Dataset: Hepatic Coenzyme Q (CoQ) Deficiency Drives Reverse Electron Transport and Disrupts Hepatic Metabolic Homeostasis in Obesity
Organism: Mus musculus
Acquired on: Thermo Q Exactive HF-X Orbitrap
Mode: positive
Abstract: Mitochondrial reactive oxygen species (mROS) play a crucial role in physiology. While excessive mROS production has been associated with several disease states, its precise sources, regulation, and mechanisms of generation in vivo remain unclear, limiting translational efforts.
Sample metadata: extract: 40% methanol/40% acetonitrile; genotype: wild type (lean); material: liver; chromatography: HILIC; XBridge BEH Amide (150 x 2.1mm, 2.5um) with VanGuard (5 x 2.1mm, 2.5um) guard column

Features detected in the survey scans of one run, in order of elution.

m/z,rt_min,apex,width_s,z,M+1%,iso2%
179.995,2.09,5.4e4,22,-,-,-
214.954,2.09,3.2e4,23,-,-,-
328.233,2.09,2.8e4,38,-,-,-
140.032,2.09,2.3e4,19,-,-,-
259.907,2.09,1.9e4,8,-,-,-
329.030,2.09,1.6e4,14,-,-,-
240.181,2.11,1.1e5,19,-,-,-
164.007,2.11,6.0e4,14,-,-,-
253.176,2.11,4.1e4,22,-,-,-
288.916,2.11,3.1e4,14,-,-,-
326.935,2.11,3.0e4,13,-,-,-
130.933,2.11,2.5e4,10,-,-,-
278.908,2.11,2.4e4,12,-,-,-
280.926,2.11,1.8e4,15,-,-,-
386.890,2.11,1.7e4,13,-,-,-
402.921,2.11,1.7e4,12,-,-,-
162.009,2.14,1.2e5,19,-,-,-
178.123,2.14,8.6e4,35,-,-,-
226.988,2.14,3.2e4,19,-,-,-
162.006,2.14,3.2e4,141,-,-,-
139.972,2.14,2.4e4,42,-,-,-
172.944,2.14,2.3e4,14,-,-,-
278.108,2.14,2.1e4,29,-,-,-
144.950,2.14,2.0e4,13,-,-,-
220.181,2.14,1.9e4,41,-,-,-
196.154,2.14,1.9e4,15,-,-,-
220.971,2.16,1.8e5,22,-,-,-
268.998,2.16,9.5e4,39,-,-,-
202.922,2.16,8.7e4,17,-,-,-
284.207,2.16,6.8e4,43,-,-,-
274.975,2.16,4.5e4,137,-,-,-
286.918,2.16,3.2e4,13,-,-,-
176.983,2.16,2.9e4,23,-,-,-
377.849,2.16,1.8e4,25,-,-,-
177.981,2.16,1.8e4,133,-,-,-
344.880,2.16,1.6e4,14,-,-,-
286.943,2.18,6.5e4,19,-,-,-
96.958,2.18,5.3e4,21,-,-,-
267.968,2.18,5.3e4,11,-,-,-
250.941,2.18,4.5e4,14,-,-,-
310.904,2.18,3.6e4,18,-,-,-
362.929,2.18,3.6e4,21,-,-,-
187.957,2.18,3.3e4,32,-,-,-
320.918,2.18,3.2e4,17,-,-,-
413.147,2.18,2.5e4,15,-,-,-
241.050,2.18,2.4e4,139,-,-,-
182.026,2.18,2.1e4,27,-,-,-
238.915,2.18,2.1e4,15,-,-,-
265.887,2.18,1.9e4,8,-,-,-
137.984,2.18,1.9e4,11,-,-,-
350.896,2.18,1.9e4,12,-,-,-
120.982,2.18,1.7e4,10,-,-,-
302.974,2.20,9.6e4,23,-,-,-
181.982,2.20,4.5e4,46,-,-,-
280.202,2.20,4.0e4,9,-,-,-
247.004,2.20,3.3e4,46,-,-,-
426.988,2.20,3.0e4,21,-,-,-
305.942,2.20,2.7e4,25,-,-,-
274.910,2.20,2.4e4,17,-,-,-
514.301,2.23,1.5e5,6,-,-,-
115.095,2.23,1.4e5,72,-,-,-
202.004,2.23,6.0e4,6,-,-,-
148.982,2.23,3.8e4,7,-,-,-
303.944,2.23,2.8e4,25,-,-,-
219.030,2.23,2.4e4,7,-,-,-
154.098,2.25,7.3e4,7,-,-,-
262.993,2.25,5.2e4,9,-,-,-
81.045,2.25,3.8e4,7,-,-,-
204.951,2.25,3.5e4,11,-,-,-
99.056,2.25,2.9e4,6,-,-,-
220.982,2.25,2.4e4,8,-,-,-
86.061,2.25,2.1e4,11,-,-,-
330.227,2.25,2.0e4,6,-,-,-
277.105,2.28,1.5e5,48,-,-,-
393.209,2.28,9.8e4,33,1,18,-
140.013,2.28,7.5e4,7,-,-,-
472.185,2.28,6.0e4,5,-,-,-
512.100,2.28,5.5e4,8,-,-,-
121.072,2.28,4.9e4,5,-,-,-
316.997,2.28,4.1e4,5,-,-,-
365.157,2.28,4.0e4,43,-,-,-
181.001,2.28,3.6e4,5,-,-,-
218.007,2.28,3.4e4,7,-,-,-
98.987,2.28,3.2e4,5,-,-,-
492.071,2.28,3.0e4,7,-,-,-
228.048,2.28,3.0e4,5,-,-,-
413.266,2.28,2.5e4,42,-,-,-
540.099,2.28,2.4e4,7,-,-,-
536.079,2.28,2.3e4,5,-,-,-
514.097,2.28,2.0e4,5,-,-,-
323.014,2.28,1.9e4,5,-,-,-
180.150,2.28,1.6e4,52,-,-,-
218.139,2.30,9.6e4,10,-,-,-
180.990,2.30,8.0e4,8,-,-,-
321.131,2.30,7.5e4,47,1,17,-
534.081,2.30,5.5e4,7,-,-,-
138.979,2.30,4.5e4,9,-,-,-
184.057,2.30,3.8e4,7,-,-,-
393.297,2.30,3.5e4,37,-,-,-
265.116,2.30,2.8e4,15,-,-,-
480.077,2.30,2.3e4,8,-,-,-
493.105,2.30,2.2e4,5,-,-,-
205.170,2.30,2.2e4,45,-,-,-
616.085,2.30,2.2e4,8,-,-,-
359.125,2.30,2.0e4,18,-,-,-
556.063,2.30,1.8e4,7,-,-,-
165.139,2.32,3.3e4,44,-,-,-
111.040,2.32,1.6e4,11,-,-,-
154.947,2.34,2.0e4,19,-,-,-
324.846,2.36,5.3e4,29,-,-,-
252.939,2.36,4.5e4,9,-,-,-
117.103,2.36,2.1e4,55,-,-,-
171.993,2.36,2.0e4,32,-,-,-
120.982,2.36,1.7e4,7,-,-,-
162.009,2.38,1.7e5,8,-,-,-
430.126,2.38,1.4e5,7,1,19,30
254.071,2.38,1.2e5,30,1,13,48
233.079,2.38,1.1e5,50,-,-,-
237.911,2.38,1.1e5,11,1,11,-
267.968,2.38,9.4e4,8,-,-,-
426.321,2.38,8.7e4,6,1,20,-
269.966,2.38,7.8e4,8,-,-,-
274.941,2.38,7.6e4,24,-,-,-
164.007,2.38,7.2e4,8,-,-,-
185.959,2.38,6.5e4,52,-,-,-
133.960,2.38,6.3e4,12,-,-,-
162.929,2.38,6.0e4,11,-,-,-
276.940,2.38,5.9e4,22,-,-,-
250.941,2.38,5.8e4,8,-,-,-
420.971,2.38,5.6e4,19,-,-,-
168.946,2.38,5.5e4,11,-,-,-
212.897,2.38,5.5e4,11,-,-,-
322.847,2.38,4.9e4,26,-,-,-
179.995,2.38,4.6e4,16,-,-,-
253.176,2.38,3.4e4,20,-,-,-
152.949,2.38,3.2e4,28,-,-,-
326.844,2.38,3.0e4,22,-,-,-
194.886,2.38,2.9e4,10,-,-,-
192.888,2.38,2.8e4,11,-,-,-
242.054,2.38,2.4e4,27,-,-,-
138.993,2.38,2.2e4,6,-,-,-
162.993,2.38,2.1e4,23,-,-,-
181.974,2.38,2.0e4,14,-,-,-
280.954,2.38,2.0e4,37,-,-,-
170.129,2.38,1.9e4,47,-,-,-
246.950,2.38,1.7e4,10,-,-,-
299.970,2.38,1.6e4,17,-,-,-
350.896,2.38,1.6e4,8,-,-,-
203.035,2.38,1.6e4,5,-,-,-
260.186,2.41,2.0e5,7,1,13,-
220.971,2.41,1.7e5,14,-,-,-
344.984,2.41,1.4e5,19,1,10,-
131.962,2.41,1.1e5,11,-,-,-
204.940,2.41,9.6e4,15,-,-,-
244.932,2.41,8.2e4,12,-,-,-
210.899,2.41,6.6e4,11,-,-,-
296.957,2.41,5.7e4,16,-,-,-
268.893,2.41,4.9e4,10,-,-,-
145.979,2.41,4.3e4,11,-,-,-
286.918,2.41,3.5e4,8,-,-,-
362.929,2.41,3.5e4,12,-,-,-
320.918,2.41,2.6e4,11,-,-,-
147.977,2.41,2.4e4,10,-,-,-
368.946,2.41,2.2e4,10,-,-,-
278.908,2.41,2.2e4,7,-,-,-
213.970,2.41,2.0e4,12,-,-,-
244.043,2.41,1.8e4,17,-,-,-
137.984,2.41,1.7e4,11,-,-,-
288.916,2.43,3.9e4,10,-,-,-
130.933,2.43,1.7e4,8,-,-,-
238.063,2.45,4.1e4,11,-,-,-
188.176,2.45,2.8e4,35,-,-,-
220.888,2.48,2.6e4,8,-,-,-
280.926,2.48,1.6e4,15,-,-,-
189.052,2.50,3.9e4,45,-,-,-
262.898,2.50,2.4e4,7,-,-,-
86.061,2.50,1.8e4,15,-,-,-
120.081,2.52,4.9e4,45,-,-,-
380.256,2.52,4.7e4,6,-,-,-
196.927,2.52,3.6e4,8,-,-,-
176.983,2.52,3.2e4,21,-,-,-
188.092,2.52,2.5e4,6,-,-,-
129.052,2.52,2.3e4,15,-,-,-
238.854,2.52,1.9e4,6,-,-,-
229.032,2.52,1.7e4,5,-,-,-
137.107,2.55,1.7e5,42,1,8,-
247.042,2.55,1.2e5,12,-,-,-
148.043,2.55,1.2e5,8,-,-,-
116.986,2.55,7.3e4,138,-,-,-
113.108,2.55,5.6e4,108,-,-,-
238.937,2.55,4.1e4,17,-,-,-
301.141,2.55,3.9e4,46,-,-,-
188.032,2.55,3.0e4,5,-,-,-
335.125,2.55,2.8e4,38,-,-,-
125.108,2.55,2.3e4,147,-,-,-
137.059,2.55,2.3e4,9,-,-,-
155.950,2.55,2.0e4,11,-,-,-
216.890,2.55,1.7e4,11,-,-,-
154.134,2.55,1.6e4,31,-,-,-
217.046,2.55,1.6e4,34,-,-,-
400.116,2.57,2.1e5,8,1,21,36
290.086,2.57,5.2e4,7,-,-,-
150.113,2.57,4.4e4,8,-,-,-
156.113,2.57,2.8e4,49,-,-,-
198.862,2.57,2.7e4,11,-,-,-
196.154,2.57,2.5e4,11,-,-,-
214.893,2.57,2.4e4,14,-,-,-
449.337,2.57,1.8e4,42,-,-,-
269.101,2.59,1.4e5,7,-,-,-
191.023,2.59,4.9e4,7,-,-,-
422.098,2.59,1.6e4,8,-,-,-
149.082,2.61,1.7e4,6,-,-,-
80.949,2.63,2.0e5,22,-,-,-
152.071,2.63,7.2e4,20,-,-,-
82.946,2.63,7.0e4,22,-,-,-
304.212,2.63,4.5e4,7,-,-,-
204.058,2.63,3.1e4,34,-,-,-
196.083,2.63,2.9e4,10,-,-,-
112.051,2.63,2.9e4,7,-,-,-
158.931,2.63,2.0e4,23,-,-,-
117.114,2.63,1.9e4,9,-,-,-
316.212,2.66,1.6e5,14,1,18,-
166.072,2.66,1.1e5,6,-,-,-
190.848,2.66,1.0e5,16,-,-,-
136.048,2.66,7.0e4,7,-,-,-
248.807,2.66,5.7e4,16,-,-,-
156.934,2.66,4.4e4,23,-,-,-
194.842,2.66,3.2e4,14,-,-,-
258.170,2.66,2.9e4,7,-,-,-
306.765,2.66,2.8e4,16,-,-,-
300.126,2.66,2.7e4,30,-,-,-
206.066,2.66,2.3e4,14,-,-,-
330.137,2.66,2.1e4,27,-,-,-
128.071,2.66,2.0e4,10,-,-,-
140.904,2.66,1.7e4,16,-,-,-
122.081,2.68,1.2e5,20,-,-,-
113.035,2.68,8.3e4,6,-,-,-
132.890,2.68,5.0e4,12,-,-,-
192.050,2.68,4.8e4,11,-,-,-
577.281,2.68,2.6e4,7,-,-,-
115.064,2.68,2.5e4,6,-,-,-
179.064,2.68,2.4e4,49,-,-,-
613.282,2.68,2.1e4,10,-,-,-
273.946,2.68,1.6e4,18,-,-,-
159.028,2.68,1.6e4,8,-,-,-
130.086,2.71,1.6e5,16,1,7,-
377.146,2.71,3.5e4,5,-,-,-
266.884,2.71,2.5e4,10,-,-,-
189.039,2.71,2.3e4,7,-,-,-
104.071,2.71,2.2e4,20,-,-,-
709.073,2.71,1.9e4,5,-,-,-
150.995,2.71,1.7e4,7,-,-,-
117.955,2.73,1.1e5,10,-,-,-
168.961,2.73,1.1e5,10,-,-,-
174.995,2.73,1.1e5,10,-,-,-
170.958,2.73,7.7e4,10,-,-,-
132.984,2.73,7.4e4,8,-,-,-
713.067,2.73,5.0e4,5,-,-,-
198.011,2.73,4.2e4,11,-,-,-
133.968,2.73,4.0e4,10,-,-,-
711.070,2.73,3.9e4,5,-,-,-
715.064,2.73,3.3e4,7,-,-,-
186.971,2.73,2.6e4,8,-,-,-
134.981,2.73,2.5e4,8,-,-,-
188.968,2.73,2.0e4,9,-,-,-
717.061,2.73,1.9e4,5,-,-,-
338.050,2.73,1.7e4,5,-,-,-
134.887,2.75,3.3e4,14,-,-,-
176.992,2.75,3.2e4,11,-,-,-
242.087,2.75,2.6e4,8,-,-,-
162.058,2.75,2.5e4,7,-,-,-
268.881,2.75,2.3e4,8,-,-,-
177.910,2.75,2.0e4,14,-,-,-
285.813,2.75,1.8e4,11,-,-,-
337.143,2.75,1.8e4,10,-,-,-
718.022,2.75,1.6e4,5,-,-,-
173.916,2.77,1.7e5,14,-,-,-
175.913,2.77,1.1e5,14,-,-,-
192.845,2.77,1.0e5,16,-,-,-
197.961,2.77,6.3e4,23,-,-,-
224.077,2.77,3.8e4,10,-,-,-
231.875,2.77,2.9e4,14,-,-,-
233.872,2.77,2.8e4,16,-,-,-
214.943,2.77,2.2e4,12,-,-,-
191.927,2.77,2.1e4,12,-,-,-
199.958,2.77,2.0e4,23,-,-,-
182.026,2.77,1.7e4,17,-,-,-
142.086,2.79,1.1e5,8,-,-,-
250.804,2.79,8.2e4,18,-,-,-
308.762,2.79,5.6e4,18,-,-,-
252.801,2.79,3.8e4,16,-,-,-
310.759,2.79,3.0e4,16,-,-,-
366.721,2.79,2.6e4,5,-,-,-
161.165,2.79,2.3e4,152,-,-,-
196.865,2.79,2.2e4,19,-,-,-
368.718,2.79,2.2e4,5,-,-,-
138.907,2.79,2.2e4,20,-,-,-
256.821,2.79,1.7e4,18,-,-,-
129.102,2.82,6.8e4,102,-,-,-
141.999,2.82,2.9e4,7,-,-,-
200.139,2.82,1.6e4,7,-,-,-
206.118,2.82,1.6e4,114,-,-,-
176.023,2.84,5.2e4,134,-,-,-
196.927,2.84,3.4e4,7,-,-,-
179.064,2.84,2.4e4,15,-,-,-
278.929,2.84,2.3e4,5,-,-,-
215.126,2.84,1.8e4,100,-,-,-
155.950,2.84,1.8e4,6,-,-,-
170.970,2.86,2.3e4,5,-,-,-
220.888,2.86,2.2e4,8,-,-,-
229.155,2.86,2.0e4,10,-,-,-
166.054,2.86,2.0e4,55,-,-,-
160.108,2.86,1.8e4,7,-,-,-
168.150,2.86,1.7e4,50,-,-,-
498.084,2.89,2.4e4,5,-,-,-
520.066,2.89,2.4e4,5,-,-,-
158.118,2.89,2.2e4,9,-,-,-
247.042,2.91,1.3e5,14,-,-,-
444.080,2.91,1.1e5,7,1,21,35
240.181,2.91,6.1e4,21,-,-,-
182.025,2.91,2.2e4,7,-,-,-
162.969,2.91,1.8e4,88,-,-,-
257.019,2.93,1.1e5,5,-,-,-
279.001,2.93,6.7e4,7,-,-,-
236.991,2.93,5.2e4,7,-,-,-
297.202,2.93,4.0e4,70,-,-,-
238.025,2.93,3.3e4,5,-,-,-
142.983,2.93,3.1e4,7,-,-,-
275.030,2.93,2.9e4,5,-,-,-
361.004,2.93,2.9e4,7,-,-,-
265.116,2.93,2.3e4,12,-,-,-
308.979,2.93,2.0e4,5,-,-,-
224.997,2.95,5.0e4,7,-,-,-
134.033,2.95,3.0e4,5,-,-,-
302.963,2.95,2.9e4,7,-,-,-
233.063,2.95,2.4e4,6,-,-,-
146.027,2.95,2.3e4,7,-,-,-
342.955,2.95,2.3e4,7,-,-,-
112.051,2.98,7.1e4,10,-,-,-
247.173,2.98,3.4e4,14,-,-,-
286.918,3.02,6.5e4,62,-,-,-
179.064,3.02,3.0e4,12,-,-,-
290.914,3.02,2.9e4,35,-,-,-
271.964,3.02,2.4e4,52,-,-,-
250.080,3.02,1.9e4,7,-,-,-
269.966,3.05,9.5e4,59,-,-,-
210.134,3.05,8.5e4,10,-,-,-
288.916,3.05,6.9e4,37,-,-,-
261.905,3.05,2.7e4,61,-,-,-
232.116,3.05,2.1e4,7,-,-,-
199.949,3.05,1.7e4,36,-,-,-
184.971,3.07,2.7e4,85,-,-,-
156.979,3.07,2.7e4,88,-,-,-
386.890,3.07,2.5e4,28,-,-,-
140.032,3.07,2.3e4,88,-,-,-
343.004,3.07,1.9e4,30,-,-,-
217.163,3.07,1.8e4,130,-,-,-
302.974,3.09,1.2e5,37,-,-,-
267.968,3.09,1.0e5,65,-,-,-
420.971,3.09,7.0e4,41,-,-,-
96.958,3.09,5.5e4,90,-,-,-
179.995,3.09,5.4e4,87,-,-,-
204.940,3.12,1.4e5,31,-,-,-
158.997,3.12,1.0e5,89,-,-,-
133.960,3.12,9.2e4,90,-,-,-
276.940,3.12,8.7e4,31,-,-,-
102.103,3.12,7.4e4,11,-,-,-
259.907,3.12,2.9e4,36,-,-,-
140.999,3.12,2.6e4,61,-,-,-
280.954,3.12,2.4e4,38,-,-,-
402.921,3.12,2.2e4,28,-,-,-
444.932,3.12,1.9e4,65,-,-,-
178.961,3.12,1.7e4,68,-,-,-
450.844,3.12,1.6e4,23,-,-,-
328.233,3.12,1.6e4,25,-,-,-
338.968,3.14,1.6e5,41,-,-,-
244.932,3.14,1.1e5,30,-,-,-
201.026,3.14,4.2e4,118,-,-,-
274.910,3.14,3.3e4,28,-,-,-
344.879,3.14,3.0e4,25,-,-,-
144.951,3.14,2.7e4,7,-,-,-
130.933,3.14,2.2e4,35,-,-,-
139.973,3.14,1.9e4,14,-,-,-
302.196,3.14,1.8e4,17,-,-,-
219.112,3.14,1.7e4,125,-,-,-
255.981,3.16,4.6e4,39,-,-,-
203.035,3.18,2.6e4,69,-,-,-
122.970,3.18,2.1e4,84,-,-,-
138.968,3.21,1.9e5,87,1,13,-
131.962,3.21,1.9e5,90,-,-,-
162.929,3.21,8.0e4,31,-,-,-
263.985,3.21,6.4e4,39,1,20,-
378.960,3.21,4.9e4,31,-,-,-
326.935,3.21,4.2e4,28,-,-,-
247.004,3.21,4.0e4,38,-,-,-
127.112,3.21,3.2e4,10,-,-,-
278.908,3.21,3.1e4,28,-,-,-
184.046,3.21,2.4e4,76,-,-,-
281.952,3.21,2.2e4,36,-,-,-
278.938,3.21,2.1e4,28,-,-,-
